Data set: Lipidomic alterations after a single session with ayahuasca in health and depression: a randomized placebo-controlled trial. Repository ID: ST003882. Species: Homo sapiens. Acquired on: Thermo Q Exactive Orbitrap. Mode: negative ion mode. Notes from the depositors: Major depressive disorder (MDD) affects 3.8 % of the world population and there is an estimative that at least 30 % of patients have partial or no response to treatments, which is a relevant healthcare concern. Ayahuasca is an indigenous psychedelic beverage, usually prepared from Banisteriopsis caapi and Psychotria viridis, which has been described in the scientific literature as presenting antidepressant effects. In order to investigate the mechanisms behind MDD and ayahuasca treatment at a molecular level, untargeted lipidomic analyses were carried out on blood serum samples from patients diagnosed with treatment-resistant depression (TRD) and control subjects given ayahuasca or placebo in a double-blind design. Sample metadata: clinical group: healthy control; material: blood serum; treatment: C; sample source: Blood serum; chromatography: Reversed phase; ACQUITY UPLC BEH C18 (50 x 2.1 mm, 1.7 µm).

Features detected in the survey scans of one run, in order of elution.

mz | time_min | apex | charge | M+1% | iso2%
317.1968 | 9.05 | 1.4e5 | - | - | -
622.2093 | 9.05 | 1.4e5 | - | - | -
698.3282 | 9.07 | 2.9e5 | - | - | -
434.9330 | 9.07 | 2.8e5 | - | - | -
173.0819 | 9.07 | 1.7e5 | - | - | -
433.3166 | 9.07 | 1.7e5 | - | - | -
487.2094 | 9.07 | 1.5e5 | - | - | -
363.0422 | 9.07 | 1.1e5 | - | - | -
693.2475 | 9.08 | 3.7e5 | - | - | -
401.2189 | 9.08 | 1.8e5 | - | - | -
561.3257 | 9.08 | 1.8e5 | - | - | -
364.9854 | 9.08 | 1.7e5 | - | - | -
300.2630 | 9.08 | 1.5e5 | - | - | -
431.2281 | 9.08 | 1.3e5 | - | - | -
563.2756 | 9.09 | 2.7e5 | - | - | -
301.1656 | 9.09 | 2.4e5 | - | - | -
621.2079 | 9.09 | 1.8e5 | - | - | -
360.0172 | 9.09 | 1.7e5 | - | - | -
229.1081 | 9.09 | 1.6e5 | - | - | -
510.3538 | 9.10 | 1.9e5 | - | - | -
577.5204 | 9.10 | 1.1e5 | - | - | -
363.2023 | 9.10 | 1.1e5 | - | - | -
127.0401 | 9.11 | 1.8e5 | - | - | -
597.2178 | 9.11 | 1.6e5 | - | - | -
141.0111 | 9.13 | 3.0e5 | - | - | -
637.3054 | 9.13 | 2.1e5 | - | - | -
375.1664 | 9.13 | 1.6e5 | - | - | -
619.3247 | 9.13 | 1.6e5 | - | - | -
375.2028 | 9.13 | 1.5e5 | - | - | -
697.3272 | 9.14 | 3.4e5 | - | - | -
156.0051 | 9.14 | 2.0e5 | - | - | -
298.1568 | 9.14 | 1.9e5 | - | - | -
140.9731 | 9.14 | 1.2e5 | - | - | -
466.5846 | 9.14 | 1.1e5 | - | - | -
866.5839 | 9.15 | 2.6e5 | - | - | -
162.0196 | 9.15 | 1.6e5 | - | - | -
282.2523 | 9.15 | 1.5e5 | - | - | -
394.9813 | 9.15 | 1.5e5 | - | - | -
369.3011 | 9.15 | 1.3e5 | - | - | -
490.8716 | 9.15 | 1.1e5 | - | - | -
329.1608 | 9.16 | 1.9e5 | - | - | -
216.9174 | 9.16 | 1.7e5 | - | - | -
389.1817 | 9.16 | 1.3e5 | - | - | -
371.2081 | 9.16 | 1.1e5 | - | - | -
174.9925 | 9.18 | 1.8e5 | - | - | -
216.9194 | 9.18 | 1.7e5 | - | - | -
415.2332 | 9.18 | 1.6e5 | - | - | -
418.9137 | 9.18 | 1.5e5 | - | - | -
216.9882 | 9.18 | 1.4e5 | - | - | -
375.2388 | 9.18 | 1.2e5 | - | - | -
526.3127 | 9.18 | 1.2e5 | - | - | -
365.3427 | 9.19 | 3.9e5 | - | - | -
566.3809 | 9.19 | 2.5e5 | - | - | -
345.1556 | 9.19 | 2.0e5 | - | - | -
603.3059 | 9.19 | 1.9e5 | - | - | -
202.9971 | 9.19 | 1.8e5 | - | - | -
125.0972 | 9.19 | 1.8e5 | - | - | -
731.4777 | 9.19 | 1.4e5 | - | - | -
403.1969 | 9.19 | 1.3e5 | - | - | -
361.1870 | 9.19 | 1.3e5 | - | - | -
116.4550 | 9.19 | 8.8e4 | - | - | -
465.5821 | 9.20 | 2.8e5 | - | - | -
509.3157 | 9.20 | 1.9e5 | - | - | -
331.1765 | 9.20 | 1.7e5 | - | - | -
116.4532 | 9.20 | 1.4e5 | - | - | -
411.3485 | 9.20 | 1.3e5 | - | - | -
765.3406 | 9.20 | 1.3e5 | - | - | -
217.0900 | 9.20 | 1.3e5 | - | - | -
227.1655 | 9.20 | 1.3e5 | - | - | -
141.0623 | 9.20 | 1.1e5 | - | - | -
241.1807 | 9.20 | 1.0e5 | - | - | -
495.3368 | 9.21 | 3.7e5 | - | - | -
259.1188 | 9.21 | 1.8e5 | - | - | -
658.3732 | 9.21 | 1.8e5 | - | - | -
787.5976 | 9.21 | 1.8e5 | - | - | -
299.1866 | 9.21 | 1.5e5 | - | - | -
248.0801 | 9.21 | 1.4e5 | - | - | -
407.1865 | 9.21 | 1.3e5 | - | - | -
801.5840 | 9.22 | 1.8e5 | - | - | -
243.1601 | 9.22 | 1.5e5 | - | - | -
141.0617 | 9.22 | 1.5e5 | - | - | -
479.3055 | 9.22 | 1.5e5 | - | - | -
267.2330 | 9.22 | 1.3e5 | - | - | -
269.0133 | 9.22 | 1.2e5 | - | - | -
461.2403 | 9.22 | 1.2e5 | - | - | -
486.3104 | 9.22 | 1.2e5 | - | - | -
360.0169 | 9.24 | 2.2e5 | - | - | -
548.2583 | 9.24 | 2.1e5 | - | - | -
642.2633 | 9.24 | 1.8e5 | - | - | -
126.9051 | 9.24 | 1.6e5 | - | - | -
415.1978 | 9.24 | 1.2e5 | - | - | -
134.8652 | 9.24 | 1.2e5 | - | - | -
327.2540 | 9.24 | 1.2e5 | - | - | -
508.4802 | 9.24 | 1.1e5 | - | - | -
831.5952 | 9.25 | 1.9e5 | - | - | -
567.2246 | 9.25 | 1.5e5 | - | - | -
445.2433 | 9.25 | 1.2e5 | - | - | -
804.2632 | 9.25 | 1.1e5 | - | - | -
101.0608 | 9.26 | 1.9e5 | - | - | -
255.9491 | 9.26 | 1.6e5 | - | - | -
